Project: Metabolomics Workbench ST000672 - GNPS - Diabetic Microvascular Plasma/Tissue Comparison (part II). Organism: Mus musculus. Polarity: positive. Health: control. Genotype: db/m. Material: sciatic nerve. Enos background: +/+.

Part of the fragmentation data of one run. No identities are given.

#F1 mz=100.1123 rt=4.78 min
strong (>30%): 100.115 83.087 55.058
medium (5-30%): 53.045
weak (<5%): 58.070

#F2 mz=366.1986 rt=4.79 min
strong (>30%): 279.094 88.112
medium (5-30%): 366.193 349.293 282.180 223.113 201.046 88.125
weak (<5%): 349.320 307.185 283.145 282.198 127.083 84.087

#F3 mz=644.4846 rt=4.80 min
strong (>30%): 644.488
medium (5-30%): 627.412 459.269 133.084
weak (<5%): 627.442 627.401 609.410 507.343 415.245 411.351 265.168 177.115 123.112 105.077 89.061 88.114

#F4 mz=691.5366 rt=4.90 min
strong (>30%): 691.532
medium (5-30%): 576.503 184.072
weak (<5%): 674.503 673.515 631.329 593.525 548.488 505.465 503.453 413.246 254.243

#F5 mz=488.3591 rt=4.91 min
strong (>30%): 488.360 471.327 327.252
medium (5-30%): 471.301 428.131 427.348 359.204 277.209 277.202 177.115 89.065
weak (<5%): 233.194 98.097

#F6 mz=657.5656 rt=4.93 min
strong (>30%): 657.564 558.463
medium (5-30%): 581.424 469.393 469.374
weak (<5%): 599.457 592.375 558.485 467.375 384.255 383.234 100.109 88.112 59.062

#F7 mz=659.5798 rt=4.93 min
strong (>30%): 659.579
medium (5-30%): 102.129
weak (<5%): 599.362 560.482 59.067

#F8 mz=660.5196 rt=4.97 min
strong (>30%): 660.511 184.072
medium (5-30%): 545.456 519.445 443.365
weak (<5%): 573.430

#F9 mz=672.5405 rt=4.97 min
strong (>30%): 672.548
medium (5-30%): 573.428 555.428 443.383 443.362 432.310
weak (<5%): 637.478 492.486 467.375 414.290 225.125 157.099

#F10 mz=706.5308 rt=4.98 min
strong (>30%): 706.534
medium (5-30%): 184.073
weak (<5%): 688.532 671.476 646.413 591.544 590.377 515.441 124.998 104.111

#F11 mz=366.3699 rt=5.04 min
strong (>30%): 284.295 279.092 88.114
medium (5-30%): 349.296 349.273 282.182 201.047
weak (<5%): 102.092

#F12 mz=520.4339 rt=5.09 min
strong (>30%): 520.435 447.402 88.113
medium (5-30%): 503.306 503.267 414.259 281.051 102.127
weak (<5%): 380.358 130.163 123.124

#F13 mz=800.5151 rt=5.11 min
strong (>30%): 720.573 523.469 410.401 393.287 392.286 391.283 285.242 184.073 149.023
medium (5-30%): 797.950 742.560 741.505 741.466 720.516 713.417 703.589 697.519 685.611 620.580 620.510 541.526 541.480 459.211 313.273 280.163 279.159 167.033 150.030
weak (<5%): 741.429 703.521 630.446 617.525 541.454 458.212 408.318 262.161

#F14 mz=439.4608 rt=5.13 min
strong (>30%): 439.458 379.288 88.113
medium (5-30%): 398.303 379.267 352.360 239.145 59.062
weak (<5%): 394.297 380.167 352.219 102.125 89.123 59.055

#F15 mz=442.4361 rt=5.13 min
strong (>30%): 442.435 59.063
medium (5-30%): 102.128 88.110
weak (<5%): 425.356 165.088 100.112

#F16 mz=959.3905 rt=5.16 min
strong (>30%): 959.390
medium (5-30%): 899.498
weak (<5%): 896.469 517.473 59.062

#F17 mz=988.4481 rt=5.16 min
strong (>30%): 988.457
medium (5-30%): 950.491 928.490 517.469 88.114
weak (<5%): 518.476 88.108

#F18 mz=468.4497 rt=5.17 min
strong (>30%): 468.455 283.176 59.063
medium (5-30%): 450.431 133.084 89.061 88.113
weak (<5%): 451.374 451.361 451.346 381.226 195.119 177.114

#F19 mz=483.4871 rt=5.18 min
strong (>30%): 483.485 363.314 100.114
medium (5-30%): 442.299 423.390 410.399 132.135 83.094
weak (<5%): 384.400 384.378 132.151

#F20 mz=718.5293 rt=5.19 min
strong (>30%): 701.529 603.536 575.498 339.290 282.280 184.073
medium (5-30%): 700.523 660.501 577.523 577.500 574.491 518.459 313.272 283.274 280.263 185.082
weak (<5%): 701.477 575.460 573.489 391.286 388.271 281.262 124.999

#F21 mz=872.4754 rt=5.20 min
strong (>30%): 872.476 785.436 503.186
medium (5-30%): 687.629 687.539 457.193 367.193 184.072
weak (<5%): 814.640 689.528 689.506 634.575 517.462 452.330 436.335

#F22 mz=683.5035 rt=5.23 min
strong (>30%): 683.496
medium (5-30%): 623.307 608.449 607.428 545.265 495.404 444.385 413.263 398.354 293.219
weak (<5%): 624.482 624.450 184.066 146.978 59.070

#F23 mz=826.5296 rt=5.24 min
strong (>30%): 826.533 746.575 549.487 313.272 311.260
medium (5-30%): 808.591 808.537 767.472 746.609 746.548 741.550 739.461 728.597 567.503 567.482 436.347 419.306 391.281 184.076
weak (<5%): 808.663 808.632 766.496 711.584 646.615 643.569 643.510 584.560 457.199 261.146 149.022

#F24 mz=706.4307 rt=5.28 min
strong (>30%): 706.429 184.072
medium (5-30%): 647.493 646.399
weak (<5%): 646.421 630.462 591.524 590.387 587.329 543.327 543.296 531.293 523.485 407.312 185.078 104.113

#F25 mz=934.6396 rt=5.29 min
strong (>30%): 934.640
medium (5-30%): 876.530 749.471 749.425 731.413 693.381 693.355 637.299 527.303
weak (<5%): 899.625 874.423 861.531 843.532 805.500 805.462 749.533 675.352 675.327 637.320 630.455 630.431 619.294 583.381 583.359 581.255 581.230 563.221 471.256 471.226 415.195 415.182 415.173

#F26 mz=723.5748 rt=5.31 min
strong (>30%): 664.465 540.473

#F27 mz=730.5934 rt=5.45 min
strong (>30%): 712.596 184.073
medium (5-30%): 671.462 654.527 589.555 568.557 550.539 549.548 548.538 547.469 532.530 392.296 339.285 266.277 265.271 264.267
weak (<5%): 728.189 672.533 654.550 533.557 492.467 340.298 185.077 59.062

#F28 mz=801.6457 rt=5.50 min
strong (>30%): 801.638
medium (5-30%): 783.651 742.452 618.455 184.072
weak (<5%): 784.496 743.529 742.500 741.442 739.510 639.610 621.600 620.603 618.519 617.458 616.533 615.537 614.527 603.588 602.531 602.510 596.461 595.468 517.477 393.285 392.297 264.266

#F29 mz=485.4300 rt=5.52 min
strong (>30%): 485.431
medium (5-30%): 467.354 88.115 59.063
weak (<5%): 440.399 60.083

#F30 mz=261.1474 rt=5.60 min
strong (>30%): 98.976
medium (5-30%): 261.144 201.023 160.036 160.000 159.032 159.003 158.994 141.041 141.000 140.004 99.988 99.981 85.029
weak (<5%): 145.054

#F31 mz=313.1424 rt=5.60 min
strong (>30%): 313.143 205.083 149.023 91.056
medium (5-30%): 296.197 295.234 278.211 239.071 57.070
weak (<5%): 296.227 121.022

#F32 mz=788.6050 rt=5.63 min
strong (>30%): 788.602 730.536 603.532
medium (5-30%): 184.072
weak (<5%): 647.502

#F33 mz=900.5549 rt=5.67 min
strong (>30%): 900.547
medium (5-30%): 841.476 717.489 603.529 601.506 531.227
weak (<5%): 883.580 869.356 841.515 813.637 813.605 813.492 717.448 715.657 715.451 695.508 627.530 623.547 623.526 623.476 603.559 519.493 339.288 184.073

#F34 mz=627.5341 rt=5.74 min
strong (>30%): 627.532 497.413
medium (5-30%): 609.465 420.384 341.305
weak (<5%): 378.372 203.180 149.075

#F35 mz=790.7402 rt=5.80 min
strong (>30%): 605.540
medium (5-30%): 604.537 603.533
weak (<5%): 649.512 369.352

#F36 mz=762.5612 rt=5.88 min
strong (>30%): 704.576 621.487 577.518 184.073
medium (5-30%): 703.575 621.539 185.076
weak (<5%): 603.535 339.291

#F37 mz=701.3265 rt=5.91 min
strong (>30%): 683.560 521.506 184.071
medium (5-30%): 539.522 520.509 503.500 265.270 264.268
weak (<5%): 682.563 603.532 538.512

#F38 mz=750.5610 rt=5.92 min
strong (>30%): 609.486
medium (5-30%): 184.073

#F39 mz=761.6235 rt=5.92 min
strong (>30%): 703.573 184.073
medium (5-30%): 620.532 185.077
weak (<5%): 604.536 576.509

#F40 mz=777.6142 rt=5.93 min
strong (>30%): 592.535
medium (5-30%): 591.532
